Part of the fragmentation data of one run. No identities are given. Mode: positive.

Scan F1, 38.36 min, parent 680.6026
(551.329, 100)  (71.086, 97)  (615.497, 85)  (495.265, 65)  (99.117, 59)  (85.101, 59)  (117.091, 54)  (226.951, 51)  (607.391, 37)  (611.429, 37)

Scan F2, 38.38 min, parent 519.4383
(453.375, 100)  (519.441, 70)  (517.372, 50)  (263.203, 45)  (431.395, 40)  (408.327, 38)  (285.184, 28)  (454.379, 24)  (324.231, 22)  (319.261, 18)

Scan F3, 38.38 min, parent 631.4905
(631.491, 100)  (226.952, 74)  (563.466, 51)  (85.101, 32)  (309.279, 26)  (71.085, 18)  (564.472, 16)  (629.466, 13)  (117.091, 12)  (308.918, 11)

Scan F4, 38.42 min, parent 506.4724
(506.472, 100)  (263.204, 12)  (465.263, 4)  (264.208, 4)  (71.085, 3)  (503.424, 3)  (371.160, 3)  (504.460, 3)  (242.153, 2)  (467.262, 2)

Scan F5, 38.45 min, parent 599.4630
(599.466, 100)  (533.455, 22)  (226.952, 17)  (534.456, 10)  (433.243, 9)  (311.295, 8)  (90.976, 7)  (101.071, 7)  (329.242, 5)  (89.059, 5)

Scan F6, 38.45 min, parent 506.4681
(506.473, 100)  (263.205, 6)  (301.213, 3)  (195.100, 2)  (463.400, 2)  (71.085, 2)  (90.976, 2)  (504.463, 2)  (245.194, 2)  (74.061, 2)

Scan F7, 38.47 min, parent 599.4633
(599.467, 100)  (533.455, 25)  (226.950, 10)  (242.928, 10)  (534.456, 9)  (433.244, 8)  (90.977, 6)  (217.081, 5)  (87.044, 5)  (543.398, 4)

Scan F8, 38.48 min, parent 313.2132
(144.044, 100)  (285.102, 25)  (107.967, 17)  (90.977, 15)  (145.047, 11)  (286.102, 4)  (226.954, 4)  (106.950, 4)  (177.013, 3)  (158.962, 3)

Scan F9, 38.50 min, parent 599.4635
(599.466, 100)  (533.454, 16)  (101.071, 8)  (433.246, 8)  (226.952, 7)  (534.454, 6)  (158.964, 5)  (90.977, 4)  (405.214, 3)  (122.926, 3)

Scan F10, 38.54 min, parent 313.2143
(144.044, 100)  (90.977, 19)  (285.103, 15)  (145.048, 11)  (107.967, 9)  (106.951, 5)  (286.106, 4)  (69.069, 3)  (108.948, 3)  (198.056, 2)

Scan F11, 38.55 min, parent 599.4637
(599.465, 100)  (533.454, 7)  (226.952, 4)  (158.964, 3)  (433.242, 3)  (534.461, 2)  (101.071, 2)  (467.318, 2)  (543.403, 2)  (393.185, 2)

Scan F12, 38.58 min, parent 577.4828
(325.212, 100)  (517.463, 99)  (575.411, 42)  (229.200, 40)  (518.465, 36)  (101.070, 36)  (301.211, 31)  (90.976, 26)  (574.531, 25)  (226.950, 24)

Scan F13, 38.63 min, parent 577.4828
(517.462, 100)  (325.212, 87)  (301.212, 67)  (518.465, 46)  (101.071, 39)  (229.198, 29)  (575.419, 16)  (247.169, 14)  (519.471, 12)  (191.109, 12)

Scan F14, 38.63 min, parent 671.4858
(511.376, 100)  (257.151, 73)  (325.212, 53)  (607.466, 50)  (512.379, 34)  (229.198, 33)  (327.227, 27)  (568.445, 26)  (471.343, 24)  (534.458, 21)

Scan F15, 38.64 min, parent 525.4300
(525.432, 100)  (523.472, 31)  (361.183, 30)  (357.243, 15)  (101.071, 14)  (392.331, 12)  (485.376, 10)  (420.363, 9)  (362.190, 9)  (486.383, 8)

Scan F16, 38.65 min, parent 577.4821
(325.212, 100)  (517.462, 91)  (301.211, 68)  (518.468, 45)  (229.198, 29)  (242.926, 21)  (247.170, 18)  (575.413, 17)  (101.071, 16)  (537.411, 15)

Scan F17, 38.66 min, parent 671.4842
(511.378, 100)  (257.152, 49)  (607.469, 47)  (229.199, 36)  (512.380, 32)  (327.229, 26)  (568.445, 25)  (325.213, 21)  (533.458, 21)  (669.563, 17)

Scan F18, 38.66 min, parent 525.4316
(525.432, 100)  (361.184, 32)  (523.471, 18)  (357.242, 13)  (192.997, 10)  (392.330, 9)  (485.374, 8)  (487.395, 8)  (101.071, 6)  (522.599, 5)

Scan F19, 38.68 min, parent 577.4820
(517.461, 100)  (325.212, 77)  (301.212, 41)  (229.199, 39)  (518.466, 28)  (101.071, 17)  (247.168, 15)  (191.106, 13)  (326.216, 13)  (535.393, 10)

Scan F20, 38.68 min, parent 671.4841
(511.375, 100)  (257.151, 72)  (607.468, 42)  (568.443, 42)  (229.200, 35)  (471.341, 34)  (325.212, 32)  (512.381, 27)  (327.226, 24)  (258.154, 21)

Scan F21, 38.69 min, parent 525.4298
(525.431, 100)  (361.183, 20)  (523.470, 20)  (357.244, 17)  (101.071, 11)  (487.393, 6)  (392.331, 5)  (523.604, 5)  (90.977, 5)  (522.593, 5)

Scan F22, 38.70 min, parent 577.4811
(517.463, 100)  (325.212, 74)  (301.213, 45)  (518.464, 43)  (229.198, 22)  (101.071, 18)  (575.411, 16)  (191.108, 14)  (247.171, 13)  (461.400, 12)

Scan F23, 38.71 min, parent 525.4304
(525.432, 100)  (361.185, 21)  (523.470, 17)  (357.244, 13)  (487.395, 7)  (483.364, 5)  (392.330, 5)  (489.413, 5)  (358.248, 4)  (97.101, 4)

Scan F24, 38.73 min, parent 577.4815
(517.462, 100)  (325.211, 87)  (301.212, 54)  (518.463, 40)  (101.071, 21)  (229.200, 17)  (247.171, 10)  (371.167, 7)  (226.952, 7)  (326.214, 7)

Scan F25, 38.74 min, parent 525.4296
(525.432, 100)  (523.471, 18)  (361.183, 15)  (357.242, 8)  (406.347, 7)  (392.333, 6)  (485.379, 6)  (523.601, 5)  (192.996, 4)  (522.599, 4)

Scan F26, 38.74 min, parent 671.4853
(257.152, 100)  (511.377, 93)  (325.212, 46)  (607.466, 44)  (567.437, 42)  (512.380, 41)  (568.447, 29)  (327.227, 28)  (611.463, 27)  (229.199, 24)

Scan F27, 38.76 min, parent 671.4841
(257.151, 100)  (511.378, 79)  (607.467, 57)  (568.445, 34)  (325.214, 29)  (512.381, 27)  (258.155, 26)  (229.199, 26)  (567.439, 24)  (611.465, 24)

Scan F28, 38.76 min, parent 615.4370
(226.952, 100)  (613.481, 78)  (71.085, 42)  (615.437, 41)  (101.070, 39)  (517.459, 33)  (613.427, 28)  (549.411, 24)  (90.977, 24)  (283.265, 23)

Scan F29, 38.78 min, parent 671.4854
(257.151, 100)  (511.377, 54)  (607.468, 34)  (567.440, 28)  (568.445, 27)  (325.212, 25)  (327.227, 23)  (512.380, 23)  (229.199, 20)  (483.384, 15)

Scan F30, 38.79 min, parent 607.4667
(325.212, 100)  (327.227, 95)  (326.216, 23)  (607.467, 23)  (328.231, 17)  (284.240, 14)  (283.264, 11)  (270.978, 9)  (430.131, 7)  (226.950, 6)

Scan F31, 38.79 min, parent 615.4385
(226.953, 100)  (613.484, 85)  (101.071, 76)  (615.439, 62)  (283.262, 56)  (517.462, 55)  (90.976, 53)  (612.551, 33)  (284.267, 32)  (211.088, 31)

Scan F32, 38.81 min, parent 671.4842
(257.152, 100)  (511.376, 68)  (325.212, 38)  (607.468, 36)  (568.446, 36)  (567.439, 32)  (327.227, 29)  (611.467, 28)  (569.453, 19)  (512.378, 19)

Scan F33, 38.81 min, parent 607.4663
(325.212, 100)  (327.228, 91)  (326.215, 21)  (607.467, 19)  (328.231, 18)  (284.241, 14)  (430.133, 9)  (471.342, 6)  (447.291, 6)  (226.952, 5)

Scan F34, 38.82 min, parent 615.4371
(226.952, 100)  (71.086, 90)  (333.240, 80)  (615.442, 77)  (613.557, 75)  (99.116, 62)  (90.977, 49)  (101.073, 49)  (613.432, 48)  (329.244, 46)

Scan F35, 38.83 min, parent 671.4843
(257.151, 100)  (607.467, 41)  (568.446, 39)  (511.375, 37)  (325.212, 33)  (327.227, 31)  (567.438, 28)  (608.473, 22)  (229.198, 20)  (258.155, 19)

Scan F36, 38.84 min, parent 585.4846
(585.486, 100)  (226.952, 46)  (101.070, 45)  (303.229, 42)  (319.156, 35)  (326.218, 25)  (325.212, 24)  (268.978, 24)  (242.926, 18)  (106.951, 18)

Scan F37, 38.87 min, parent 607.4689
(325.213, 100)  (327.227, 90)  (607.468, 28)  (326.214, 20)  (328.230, 19)  (430.133, 15)  (284.240, 11)  (270.978, 6)  (389.252, 6)  (135.003, 5)

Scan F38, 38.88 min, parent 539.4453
(203.071, 100)  (373.239, 84)  (539.447, 53)  (499.397, 35)  (501.407, 26)  (101.071, 25)  (135.002, 22)  (471.341, 16)  (537.398, 15)  (257.113, 13)

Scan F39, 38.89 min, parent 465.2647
(380.425, 100)  (212.238, 61)  (90.977, 54)  (226.253, 50)  (97.100, 22)  (128.953, 21)  (463.400, 21)  (378.409, 20)  (111.117, 18)  (95.085, 18)

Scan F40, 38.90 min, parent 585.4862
(585.485, 100)  (226.952, 51)  (319.156, 49)  (303.228, 39)  (101.072, 32)  (242.928, 30)  (359.004, 24)  (541.460, 24)  (90.976, 22)  (583.487, 21)

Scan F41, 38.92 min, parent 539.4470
(203.072, 100)  (539.448, 80)  (373.237, 67)  (101.071, 23)  (501.411, 23)  (202.063, 17)  (497.377, 15)  (89.059, 12)  (374.241, 12)  (471.340, 11)

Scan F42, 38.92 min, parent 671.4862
(257.151, 100)  (568.445, 53)  (511.377, 49)  (325.211, 40)  (567.439, 34)  (607.470, 33)  (327.226, 28)  (608.472, 22)  (229.199, 21)  (512.381, 19)

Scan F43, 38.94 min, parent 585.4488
(585.447, 100)  (319.155, 24)  (303.230, 21)  (242.925, 18)  (226.952, 15)  (101.071, 15)  (326.216, 10)  (542.459, 10)  (541.460, 10)  (90.977, 8)

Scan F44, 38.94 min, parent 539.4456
(203.071, 100)  (539.448, 61)  (373.239, 38)  (202.064, 20)  (499.398, 20)  (101.071, 17)  (497.379, 14)  (502.413, 12)  (501.411, 10)  (90.977, 10)

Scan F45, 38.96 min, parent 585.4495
(585.447, 100)  (541.458, 18)  (319.154, 18)  (242.926, 17)  (101.072, 10)  (90.976, 10)  (226.953, 10)  (303.229, 10)  (542.453, 9)  (326.215, 7)

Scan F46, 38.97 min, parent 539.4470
(203.072, 100)  (539.446, 57)  (373.239, 26)  (202.063, 22)  (499.395, 15)  (101.070, 14)  (501.410, 12)  (471.344, 12)  (497.378, 9)  (204.073, 8)

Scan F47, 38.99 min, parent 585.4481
(585.449, 100)  (319.154, 15)  (541.461, 13)  (226.951, 13)  (101.071, 11)  (542.459, 8)  (242.926, 7)  (326.213, 6)  (304.234, 6)  (301.214, 5)

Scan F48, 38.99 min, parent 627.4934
(627.496, 100)  (625.542, 12)  (483.382, 7)  (101.070, 6)  (585.448, 5)  (230.203, 4)  (624.629, 4)  (569.455, 4)  (413.303, 4)  (625.626, 4)

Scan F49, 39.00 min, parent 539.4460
(203.071, 100)  (539.447, 47)  (202.064, 10)  (373.239, 9)  (499.392, 8)  (101.072, 6)  (204.076, 6)  (502.409, 4)  (501.408, 4)  (497.375, 4)

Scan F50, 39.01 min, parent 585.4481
(585.449, 100)  (319.155, 22)  (541.461, 16)  (542.460, 6)  (242.926, 6)  (226.952, 6)  (158.966, 5)  (193.013, 4)  (101.071, 4)  (90.976, 4)

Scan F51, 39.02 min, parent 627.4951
(627.497, 100)  (625.538, 11)  (483.380, 8)  (229.199, 6)  (585.451, 5)  (624.624, 5)  (586.452, 5)  (567.437, 4)  (569.454, 4)  (625.633, 4)

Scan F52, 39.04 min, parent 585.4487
(585.449, 100)  (541.459, 23)  (542.461, 11)  (319.154, 10)  (226.952, 5)  (421.186, 4)  (303.231, 3)  (158.963, 3)  (242.927, 3)  (243.942, 2)

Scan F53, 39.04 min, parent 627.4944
(627.497, 100)  (625.536, 6)  (211.088, 6)  (483.380, 6)  (229.200, 5)  (625.631, 5)  (585.450, 4)  (569.452, 4)  (101.070, 4)  (484.388, 4)

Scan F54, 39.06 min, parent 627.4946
(627.497, 100)  (625.536, 10)  (483.381, 8)  (585.450, 6)  (569.454, 5)  (624.629, 4)  (229.199, 3)  (586.453, 3)  (625.637, 3)  (393.188, 3)

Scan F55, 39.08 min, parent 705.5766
(101.071, 100)  (226.952, 41)  (298.973, 12)  (102.128, 9)  (551.332, 6)  (59.060, 6)  (607.399, 6)  (641.533, 6)  (283.263, 5)  (102.073, 5)

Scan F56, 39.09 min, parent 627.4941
(627.496, 100)  (585.448, 9)  (569.454, 5)  (625.537, 5)  (624.630, 5)  (229.200, 4)  (483.379, 4)  (226.954, 3)  (484.389, 3)  (101.070, 3)

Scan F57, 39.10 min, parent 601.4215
(599.465, 100)  (219.101, 21)  (279.159, 18)  (601.428, 9)  (433.242, 8)  (237.114, 8)  (533.456, 7)  (327.227, 6)  (226.951, 5)  (325.211, 5)

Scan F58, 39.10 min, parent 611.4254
(611.429, 100)  (283.264, 87)  (609.506, 51)  (327.229, 50)  (101.070, 48)  (609.624, 42)  (135.003, 32)  (284.240, 31)  (609.487, 29)  (90.976, 29)

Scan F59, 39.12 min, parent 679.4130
(611.429, 100)  (612.432, 36)  (226.953, 18)  (551.329, 16)  (495.266, 15)  (90.976, 13)  (270.977, 11)  (607.390, 10)  (613.439, 9)  (71.086, 8)

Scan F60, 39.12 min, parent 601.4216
(599.465, 100)  (219.101, 39)  (237.113, 23)  (279.159, 18)  (325.212, 14)  (601.425, 14)  (268.979, 12)  (533.454, 10)  (226.951, 10)  (405.210, 7)

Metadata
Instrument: maXis
Sample: run type: blank
Project: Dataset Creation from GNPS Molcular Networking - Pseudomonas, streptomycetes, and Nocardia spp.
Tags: paired omics, Pseudomonas, Nocardia, Streptomycetes
